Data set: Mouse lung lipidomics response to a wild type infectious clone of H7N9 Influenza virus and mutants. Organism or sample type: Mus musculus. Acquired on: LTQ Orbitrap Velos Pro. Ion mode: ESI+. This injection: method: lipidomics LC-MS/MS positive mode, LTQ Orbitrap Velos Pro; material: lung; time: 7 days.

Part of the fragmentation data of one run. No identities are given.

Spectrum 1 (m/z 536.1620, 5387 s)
* peak 299.060 / 1.00
* peak 281.050 / 0.71
* peak 149.044 / 0.53
* peak 415.035 / 0.40
* peak 344.975 / 0.24
* peak 476.869 / 0.16
* peak 417.855 / 0.16
* peak 167.055 / 0.14
* peak 359.027 / 0.13
* peak 221.083 / 0.12

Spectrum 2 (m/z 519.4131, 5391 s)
* peak 501.440 / 1.00
* peak 459.356 / 0.39
* peak 461.355 / 0.27
* peak 502.258 / 0.22
* peak 445.317 / 0.19
* peak 431.317 / 0.16
* peak 313.111 / 0.14
* peak 500.539 / 0.14
* peak 387.257 / 0.13
* peak 255.128 / 0.13

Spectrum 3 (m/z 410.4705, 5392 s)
* peak 392.333 / 1.00
* peak 216.951 / 0.96
* peak 393.210 / 0.57
* peak 350.178 / 0.26
* peak 352.233 / 0.19
* peak 365.259 / 0.18
* peak 351.156 / 0.13
* peak 336.246 / 0.13
* peak 368.319 / 0.11
* peak 323.151 / 0.11

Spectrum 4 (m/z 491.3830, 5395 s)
* peak 473.390 / 1.00
* peak 431.254 / 0.39
* peak 403.244 / 0.25
* peak 433.309 / 0.19
* peak 482.978 / 0.13
* peak 455.247 / 0.12
* peak 449.896 / 0.11
* peak 417.316 / 0.11
* peak 435.282 / 0.11
* peak 389.421 / 0.10

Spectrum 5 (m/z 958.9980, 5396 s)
* peak 901.109 / 1.00
* peak 941.063 / 1.00
* peak 941.869 / 0.76
* peak 898.864 / 0.71
* peak 754.604 / 0.36
* peak 870.901 / 0.33
* peak 899.828 / 0.32
* peak 813.641 / 0.30
* peak 914.933 / 0.28
* peak 923.908 / 0.26

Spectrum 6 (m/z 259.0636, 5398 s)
* peak 216.956 / 1.00
* peak 241.143 / 0.60
* peak 156.994 / 0.25
* peak 242.112 / 0.24
* peak 185.042 / 0.20
* peak 213.148 / 0.16
* peak 147.038 / 0.11
* peak 175.112 / 0.10
* peak 199.129 / 0.09
* peak 203.083 / 0.09

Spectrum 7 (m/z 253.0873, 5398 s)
* peak 168.983 / 1.00
* peak 108.926 / 0.42
* peak 211.030 / 0.24
* peak 132.962 / 0.15
* peak 126.936 / 0.11
* peak 116.968 / 0.05
* peak 195.035 / 0.05
* peak 179.067 / 0.05
* peak 100.112 / 0.04
* peak 150.973 / 0.04

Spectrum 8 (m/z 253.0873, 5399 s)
* peak 211.012 / 1.00
* peak 235.098 / 0.54
* peak 193.009 / 0.18
* peak 217.102 / 0.14
* peak 194.998 / 0.14
* peak 168.957 / 0.09
* peak 207.137 / 0.05
* peak 179.118 / 0.04
* peak 123.141 / 0.03
* peak 210.166 / 0.03

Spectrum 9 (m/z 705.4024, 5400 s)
* peak 259.063 / 1.00
* peak 184.072 / 0.66
* peak 469.325 / 0.20
* peak 181.082 / 0.08
* peak 579.356 / 0.07
* peak 453.214 / 0.07
* peak 195.097 / 0.06
* peak 123.041 / 0.06
* peak 137.056 / 0.05
* peak 185.074 / 0.05

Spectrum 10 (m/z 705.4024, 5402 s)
* peak 469.330 / 1.00
* peak 259.000 / 0.61
* peak 687.617 / 0.11
* peak 645.528 / 0.10
* peak 184.058 / 0.07
* peak 579.448 / 0.07
* peak 631.379 / 0.05
* peak 617.226 / 0.04
* peak 470.202 / 0.04
* peak 575.324 / 0.03

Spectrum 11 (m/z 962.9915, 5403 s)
* peak 945.893 / 1.00
* peak 904.954 / 0.82
* peak 945.156 / 0.66
* peak 927.764 / 0.53
* peak 902.786 / 0.25
* peak 878.501 / 0.17
* peak 788.708 / 0.16
* peak 903.905 / 0.16
* peak 385.300 / 0.13
* peak 758.153 / 0.13

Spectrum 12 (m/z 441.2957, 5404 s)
* peak 423.370 / 1.00
* peak 381.272 / 0.61
* peak 367.158 / 0.36
* peak 269.217 / 0.35
* peak 424.386 / 0.34
* peak 353.289 / 0.32
* peak 311.181 / 0.30
* peak 309.175 / 0.27
* peak 315.192 / 0.23
* peak 383.237 / 0.23
